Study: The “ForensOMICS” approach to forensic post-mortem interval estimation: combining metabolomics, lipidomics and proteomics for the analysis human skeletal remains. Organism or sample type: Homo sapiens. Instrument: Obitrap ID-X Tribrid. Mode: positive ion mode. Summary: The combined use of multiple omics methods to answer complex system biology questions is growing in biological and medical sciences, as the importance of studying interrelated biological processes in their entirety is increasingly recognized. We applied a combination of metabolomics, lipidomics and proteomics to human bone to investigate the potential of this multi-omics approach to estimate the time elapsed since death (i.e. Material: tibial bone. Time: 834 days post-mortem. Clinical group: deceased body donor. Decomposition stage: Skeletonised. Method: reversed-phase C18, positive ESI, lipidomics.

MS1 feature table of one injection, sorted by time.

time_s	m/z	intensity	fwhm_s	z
286	429.3194	7.5e5	5	-
286	1124.8240	7.5e5	4	1
286	1027.6251	7.3e5	3	1
286	561.3978	7.1e5	4	-
286	1019.6756	7.0e5	3	1
286	707.4924	6.7e5	3	1
286	605.4242	6.3e5	2	-
286	399.3089	6.3e5	4	-
286	901.6257	5.8e5	3	2
286	964.7143	5.8e5	4	1
286	1052.7665	5.7e5	3	1
286	878.6410	5.7e5	3	-
286	836.5891	5.5e5	5	-
286	772.6144	5.4e5	3	-
286	1169.8538	5.3e5	3	-
286	583.4339	5.2e5	4	-
286	1008.7406	4.9e5	4	1
286	457.3145	4.9e5	3	-
286	920.6881	4.9e5	3	1
286	649.4507	4.8e5	2	-
286	1045.6940	4.7e5	5	1
286	864.6251	4.6e5	2	-
286	589.3925	4.5e5	2	-
286	702.5010	4.4e5	4	-
286	1031.6598	4.4e5	3	1
286	733.5509	4.3e5	5	-
286	658.4752	4.2e5	5	-
286	1184.8452	4.2e5	3	1
286	751.5183	4.1e5	4	1
286	457.3509	4.1e5	4	-
286	1096.7927	4.1e5	5	1
286	501.3777	4.0e5	4	-
286	861.6698	3.9e5	2	-
286	1013.6971	3.9e5	2	1
286	888.1109	3.9e5	5	2
286	839.5703	3.8e5	2	-
286	788.6099	3.7e5	2	1
286	384.3272	3.7e5	3	-
286	800.5606	3.6e5	5	-
286	545.3664	3.6e5	4	-
